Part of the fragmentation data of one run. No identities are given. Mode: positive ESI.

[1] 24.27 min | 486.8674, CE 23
strong (>30%): 71.0383 177.0585 271.0691 340.3674

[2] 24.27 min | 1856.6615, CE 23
strong (>30%): 205.2615 218.5299 237.6819 256.1893 344.7988 726.1313 744.9927 844.9249

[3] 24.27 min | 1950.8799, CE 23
strong (>30%): 154.0984 202.1577 408.8029 468.6125 514.7125 850.9593 855.2341 892.4516 1050.3212

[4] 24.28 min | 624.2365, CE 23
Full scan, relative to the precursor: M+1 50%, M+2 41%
strong (>30%): 88.9781 135.9188 194.9440 239.0940 288.7026 295.1025 313.1145 506.6006 541.5634

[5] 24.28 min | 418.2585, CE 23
strong (>30%): 203.0851 350.8917
medium (5-30%): 69.6222 71.6265 160.0065 169.6970

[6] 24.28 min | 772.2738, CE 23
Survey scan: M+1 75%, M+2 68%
strong (>30%): 80.9479 118.1254 202.0656 221.0845 252.2999 295.1045 317.7041 369.1244 399.8647 605.0253 641.6796

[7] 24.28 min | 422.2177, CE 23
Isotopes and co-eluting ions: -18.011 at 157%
strong (>30%): 81.9060 229.9145 242.0836 270.7902

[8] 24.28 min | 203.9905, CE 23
strong (>30%): 203.9902
medium (5-30%): 88.9782 111.0701 115.8893 156.0510 188.1833

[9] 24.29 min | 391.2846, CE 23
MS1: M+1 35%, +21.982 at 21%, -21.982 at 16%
strong (>30%): 52.3291 55.7376 58.6736 62.9357 64.7191 186.2243 202.0657

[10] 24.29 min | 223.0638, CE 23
strong (>30%): 223.0635
medium (5-30%): 144.8696 150.1120

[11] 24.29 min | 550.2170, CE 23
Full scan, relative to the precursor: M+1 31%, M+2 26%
strong (>30%): 77.8998 151.8264 188.8053 420.2982 452.2486 453.8279

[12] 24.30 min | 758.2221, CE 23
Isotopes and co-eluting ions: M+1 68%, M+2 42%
strong (>30%): 281.0505 299.0614 355.0702 359.0284 415.0359 429.0885 503.1072
medium (5-30%): 149.0452 167.0558 221.0846 225.0432 239.0948 295.1036 341.0184 758.2162
weak (<5%): 107.9668 123.8601 203.2305 214.0996 250.1460 291.7905 436.1146 725.1227

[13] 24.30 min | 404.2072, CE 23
strong (>30%): 58.3375 61.5773 64.7339 67.3324 68.3826 68.7116 70.2245 73.1011 91.9061 103.5342 119.8952 122.4929 133.3356 149.7142 232.3681 310.6550 320.5746 327.6167

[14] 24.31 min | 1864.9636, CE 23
strong (>30%): 153.8564 174.8324 302.2738 304.9929 369.7907 412.1770 450.6133 470.5164 781.6578 864.7792 1161.2450 1212.9847 1279.8694 1327.8857 1422.0897 1432.5435

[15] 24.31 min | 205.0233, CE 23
strong (>30%): 205.0233
medium (5-30%): 88.9778 193.2361

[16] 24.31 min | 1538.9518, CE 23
strong (>30%): 151.8076 166.9151 236.0876 266.7592 512.7767 526.3499

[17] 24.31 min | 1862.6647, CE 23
strong (>30%): 162.4815 276.2442 515.2757 791.4316 1326.0524

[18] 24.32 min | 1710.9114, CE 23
strong (>30%): 165.7530 294.5353 317.5179 377.7412 490.5817 541.5327 656.6320 906.3613 1205.8369

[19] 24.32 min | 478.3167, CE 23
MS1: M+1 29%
strong (>30%): 63.0004 95.9902 185.8376 231.2586 373.9409 446.0993 447.2185

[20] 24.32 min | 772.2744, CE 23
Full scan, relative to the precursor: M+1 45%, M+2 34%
strong (>30%): 91.8590 102.8995 146.0077 221.0845 239.0948 382.7369 454.1756 502.4462 504.1318 509.3521 665.5833 750.1302

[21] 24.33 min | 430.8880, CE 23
strong (>30%): 189.1151 197.1439 202.0888 223.1571 290.3331 298.1248 361.0284

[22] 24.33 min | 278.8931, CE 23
strong (>30%): 67.0741 70.8793 101.1298 113.1418 136.1342 232.0238 256.9641

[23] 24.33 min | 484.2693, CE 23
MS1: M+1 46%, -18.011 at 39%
strong (>30%): 164.0811 200.9607 217.9975 484.2733
medium (5-30%): 65.9368 220.7778 383.2125

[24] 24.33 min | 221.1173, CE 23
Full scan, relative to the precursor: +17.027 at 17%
strong (>30%): 221.1173
medium (5-30%): 90.8988 90.9768 129.0387 202.0655
weak (<5%): 202.8518

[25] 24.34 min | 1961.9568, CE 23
strong (>30%): 380.1540 461.3975 1405.7852 1460.2191

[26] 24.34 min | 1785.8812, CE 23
strong (>30%): 152.7285 159.7462 167.9179 185.4761 192.6667 207.7145 216.6696 261.3044 284.0080 331.6188 507.2600 741.7440 915.1338 1544.2073

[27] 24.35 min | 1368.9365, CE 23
strong (>30%): 153.8664 239.9223 247.8253 252.0476 369.6976 433.1939 477.1225 490.9727 578.1110 583.4208 737.3706 878.4637 1094.4587 1109.3441 1321.4154

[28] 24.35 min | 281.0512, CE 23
strong (>30%): 163.0293 173.1418 184.1931 281.0509

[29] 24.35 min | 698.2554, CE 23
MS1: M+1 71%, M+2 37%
strong (>30%): 221.0847 239.0951 289.0514 295.1032 369.1207 483.5695

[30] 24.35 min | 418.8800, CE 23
strong (>30%): 69.0812 86.0139 150.1167 213.0307 225.0666 282.9047 317.8629

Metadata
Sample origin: Homo sapiens
Mass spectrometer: Thermo Orbitrap Exploris 240
Strain: HFF-hTERT fibroblasts
Material: cultured fibroblast cells
Treatment: mock infection
Time: 72 hours post infection
Run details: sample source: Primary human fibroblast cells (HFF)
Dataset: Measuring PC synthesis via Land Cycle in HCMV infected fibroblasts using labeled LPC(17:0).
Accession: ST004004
